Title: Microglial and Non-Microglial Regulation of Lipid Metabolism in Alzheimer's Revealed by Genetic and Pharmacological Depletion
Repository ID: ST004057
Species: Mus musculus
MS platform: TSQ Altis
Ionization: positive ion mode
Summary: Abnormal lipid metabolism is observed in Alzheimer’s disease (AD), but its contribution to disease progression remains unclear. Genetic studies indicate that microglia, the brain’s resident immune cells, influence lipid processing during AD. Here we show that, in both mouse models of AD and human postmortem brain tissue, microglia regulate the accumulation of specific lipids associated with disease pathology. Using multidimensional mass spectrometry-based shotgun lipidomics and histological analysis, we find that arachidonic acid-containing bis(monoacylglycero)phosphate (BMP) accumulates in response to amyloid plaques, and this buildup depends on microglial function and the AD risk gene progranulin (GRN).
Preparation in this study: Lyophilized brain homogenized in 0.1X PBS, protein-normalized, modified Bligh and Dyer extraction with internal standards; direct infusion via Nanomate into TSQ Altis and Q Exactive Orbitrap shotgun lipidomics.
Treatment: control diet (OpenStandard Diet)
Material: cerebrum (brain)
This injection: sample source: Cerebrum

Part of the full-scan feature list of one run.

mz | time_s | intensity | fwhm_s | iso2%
677.9 | 3 | 3.1e5 | 5 | -
983.1 | 4 | 1.9e5 | 7 | -
627.0 | 4 | 1.5e5 | 3 | -
870.2 | 5 | 2.8e5 | 10 | -
959.0 | 5 | 1.8e5 | 4 | -
666.1 | 5 | 1.2e5 | 4 | -
617.7 | 6 | 2.4e5 | 7 | -
659.4 | 6 | 3.7e5 | 10 | -
951.9 | 6 | 2.2e5 | 8 | -
600.9 | 7 | 2.8e5 | 11 | -
689.9 | 7 | 2.5e5 | 7 | -
628.6 | 7 | 2.3e5 | 11 | -
966.8 | 7 | 2.0e5 | 5 | -
664.6 | 7 | 1.7e5 | 7 | -
611.0 | 7 | 1.6e5 | 6 | -
660.9 | 8 | 1.8e5 | 7 | -
650.2 | 8 | 1.3e5 | 13 | -
715.4 | 9 | 5.7e5 | 6 | -
655.2 | 9 | 1.5e5 | 12 | -
651.7 | 10 | 3.2e5 | 3 | -
903.7 | 10 | 2.7e5 | 11 | -
645.8 | 10 | 2.4e5 | 8 | -
867.4 | 10 | 2.2e5 | 7 | -
620.1 | 10 | 1.8e5 | 16 | -
646.9 | 10 | 1.8e5 | 11 | -
748.9 | 10 | 8.6e5 | 3 | -
707.1 | 10 | 2.9e5 | 13 | -
852.1 | 10 | 2.4e5 | 6 | -
998.4 | 10 | 2.3e5 | 14 | -
860.0 | 10 | 2.2e5 | 13 | -
619.1 | 10 | 1.7e5 | 10 | -
908.7 | 11 | 4.6e5 | 4 | -
617.3 | 11 | 3.5e5 | 10 | -
631.4 | 11 | 3.5e5 | 6 | -
907.7 | 11 | 3.3e5 | 38 | -
869.3 | 11 | 2.8e5 | 9 | -
868.2 | 11 | 2.2e5 | 15 | -
931.8 | 11 | 2.2e5 | 6 | -
629.6 | 12 | 3.5e5 | 6 | -
942.4 | 12 | 2.7e5 | 14 | -
983.8 | 12 | 2.1e5 | 18 | -
881.0 | 12 | 1.8e5 | 5 | -
625.5 | 12 | 1.6e5 | 7 | -
746.3 | 13 | 8.5e5 | 13 | -
636.9 | 13 | 2.4e5 | 12 | -
963.1 | 13 | 2.2e5 | 28 | -
658.2 | 13 | 2.0e5 | 6 | -
823.8 | 14 | 3.7e5 | 10 | -
995.9 | 14 | 2.3e5 | 7 | -
884.8 | 14 | 3.1e5 | 15 | -
926.6 | 14 | 2.3e5 | 15 | -
922.8 | 14 | 2.1e5 | 9 | -
984.4 | 14 | 2.0e5 | 24 | -
627.0 | 14 | 1.3e5 | 5 | -
750.6 | 15 | 8.8e5 | 17 | -
935.1 | 16 | 2.6e5 | 8 | -
875.3 | 16 | 2.5e5 | 6 | -
912.0 | 16 | 2.3e5 | 21 | -
677.0 | 16 | 2.3e5 | 14 | -
925.7 | 16 | 2.0e5 | 12 | -
913.5 | 17 | 3.9e5 | 8 | -
952.9 | 17 | 2.4e5 | 14 | -
611.1 | 17 | 1.1e5 | 6 | -
853.8 | 18 | 3.2e5 | 7 | -
719.7 | 18 | 3.2e5 | 19 | -
966.1 | 18 | 2.0e5 | 10 | -
882.6 | 18 | 2.7e5 | 8 | -
861.2 | 18 | 2.6e5 | 7 | -
994.7 | 18 | 2.5e5 | 25 | -
923.4 | 18 | 2.3e5 | 21 | -
922.1 | 18 | 2.0e5 | 20 | -
954.4 | 18 | 1.9e5 | 14 | -
614.8 | 18 | 1.8e5 | 33 | -
892.9 | 19 | 3.1e5 | 10 | -
619.4 | 19 | 2.0e5 | 24 | -
689.6 | 20 | 2.6e5 | 4 | -
984.9 | 20 | 2.5e5 | 15 | -
997.9 | 20 | 2.4e5 | 19 | -
960.8 | 20 | 2.1e5 | 13 | -
662.7 | 20 | 1.9e5 | 15 | -
627.7 | 20 | 1.5e5 | 10 | -
916.1 | 21 | 2.8e5 | 10 | -
964.8 | 21 | 2.5e5 | 13 | -
950.8 | 21 | 2.4e5 | 14 | -
980.0 | 21 | 2.2e5 | 32 | -
953.8 | 21 | 2.2e5 | 39 | -
611.5 | 21 | 2.0e5 | 4 | -
603.2 | 21 | 1.9e5 | 4 | -
955.9 | 21 | 1.5e5 | 7 | -
601.9 | 21 | 1.1e5 | 5 | -
744.6 | 22 | 4.5e5 | 44 | -
897.8 | 22 | 3.3e5 | 18 | -
717.2 | 22 | 2.7e5 | 14 | -
949.0 | 22 | 2.6e5 | 17 | -
869.3 | 22 | 2.6e5 | 13 | -
951.1 | 22 | 2.0e5 | 13 | -
617.8 | 22 | 1.4e5 | 6 | -
961.7 | 23 | 2.4e5 | 19 | -
936.6 | 23 | 2.3e5 | 21 | -
942.8 | 23 | 2.3e5 | 10 | -
910.7 | 23 | 2.3e5 | 22 | -
907.0 | 23 | 2.2e5 | 7 | -
858.9 | 23 | 2.1e5 | 9 | -
905.0 | 23 | 2.1e5 | 10 | -
880.8 | 23 | 1.9e5 | 5 | -
642.5 | 23 | 1.5e5 | 13 | -
825.8 | 24 | 2.9e5 | 10 | -
867.9 | 24 | 2.5e5 | 31 | -
909.0 | 24 | 2.4e5 | 8 | -
894.3 | 24 | 2.1e5 | 10 | -
609.1 | 24 | 1.7e5 | 6 | -
995.5 | 25 | 2.8e5 | 44 | -
930.8 | 25 | 2.6e5 | 77 | -
941.1 | 25 | 2.4e5 | 29 | -
987.3 | 25 | 2.3e5 | 29 | -
963.5 | 25 | 2.2e5 | 18 | -
920.2 | 25 | 2.2e5 | 14 | -
719.4 | 26 | 5.6e5 | 9 | -
895.3 | 26 | 3.1e5 | 37 | -
922.6 | 26 | 2.7e5 | 37 | -
881.5 | 26 | 2.7e5 | 20 | -
866.1 | 26 | 2.2e5 | 13 | -
989.7 | 26 | 2.2e5 | 19 | -
666.9 | 26 | 1.9e5 | 14 | -
637.4 | 26 | 3.8e5 | 3 | -
876.3 | 26 | 2.8e5 | 14 | -
967.0 | 26 | 2.3e5 | 18 | -
883.2 | 26 | 2.3e5 | 14 | -
973.8 | 26 | 2.1e5 | 22 | -
619.6 | 26 | 1.5e5 | 6 | -
976.8 | 26 | 1.3e5 | 5 | -
916.3 | 27 | 2.8e5 | 13 | -
905.8 | 27 | 2.7e5 | 12 | -
636.5 | 27 | 2.4e5 | 9 | -
650.8 | 27 | 1.8e5 | 10 | -
974.1 | 28 | 2.5e5 | 11 | -
880.3 | 28 | 2.4e5 | 7 | -
987.7 | 28 | 2.3e5 | 4 | -
961.1 | 28 | 2.2e5 | 19 | -
991.4 | 28 | 1.6e5 | 8 | -
643.1 | 28 | 1.4e5 | 4 | -
908.6 | 29 | 2.6e5 | 12 | -
928.6 | 29 | 2.6e5 | 21 | -
661.5 | 29 | 2.5e5 | 38 | -
611.3 | 29 | 2.3e5 | 19 | -
979.0 | 29 | 2.2e5 | 7 | -
975.5 | 29 | 2.0e5 | 21 | -
908.2 | 29 | 1.9e5 | 20 | -
664.0 | 29 | 1.3e5 | 12 | -
688.7 | 30 | 3.6e5 | 31 | -
898.2 | 30 | 3.5e5 | 18 | -
926.9 | 30 | 2.9e5 | 22 | -
687.1 | 30 | 2.8e5 | 5 | -
970.5 | 30 | 2.7e5 | 18 | -
964.5 | 30 | 2.6e5 | 19 | -
923.7 | 30 | 2.5e5 | 32 | -
888.4 | 30 | 2.5e5 | 20 | -
957.6 | 30 | 2.3e5 | 39 | -
950.0 | 30 | 2.2e5 | 20 | -
890.2 | 30 | 1.9e5 | 25 | -
604.8 | 30 | 1.5e5 | 6 | -
658.2 | 30 | 1.1e5 | 3 | -
944.8 | 30 | 3.2e5 | 10 | -
886.6 | 30 | 3.2e5 | 61 | -
998.3 | 30 | 2.5e5 | 14 | -
918.3 | 30 | 2.4e5 | 20 | -
962.7 | 30 | 2.4e5 | 28 | -
885.4 | 30 | 2.3e5 | 15 | -
952.8 | 30 | 2.2e5 | 10 | -
605.4 | 30 | 2.0e5 | 52 | -
616.1 | 30 | 1.3e5 | 7 | -
730.9 | 31 | 5.2e5 | 7 | -
644.2 | 31 | 2.6e5 | 5 | -
942.3 | 31 | 2.5e5 | 22 | -
986.7 | 31 | 2.5e5 | 15 | -
909.8 | 31 | 2.4e5 | 17 | -
874.3 | 31 | 2.4e5 | 20 | -
642.7 | 31 | 2.4e5 | 3 | -
634.7 | 31 | 1.6e5 | 11 | -
999.4 | 32 | 3.0e5 | 3 | -
950.5 | 32 | 2.6e5 | 45 | -
934.5 | 32 | 2.5e5 | 28 | -
892.2 | 32 | 2.4e5 | 6 | -
964.8 | 32 | 2.3e5 | 5 | -
919.9 | 32 | 2.2e5 | 32 | -
606.3 | 32 | 1.5e5 | 8 | -
665.6 | 32 | 1.3e5 | 7 | -
608.0 | 32 | 1.2e5 | 34 | -
911.6 | 33 | 3.0e5 | 24 | -
932.4 | 33 | 2.4e5 | 14 | -
947.0 | 33 | 2.4e5 | 14 | -
995.0 | 33 | 2.1e5 | 10 | -
949.6 | 33 | 2.0e5 | 17 | -
918.8 | 33 | 1.8e5 | 14 | -
909.4 | 33 | 1.7e5 | 10 | -
616.9 | 33 | 1.6e5 | 13 | -
878.8 | 34 | 2.8e5 | 13 | -
978.3 | 34 | 2.5e5 | 26 | -
974.7 | 34 | 2.0e5 | 25 | -
684.9 | 34 | 1.9e5 | 9 | -
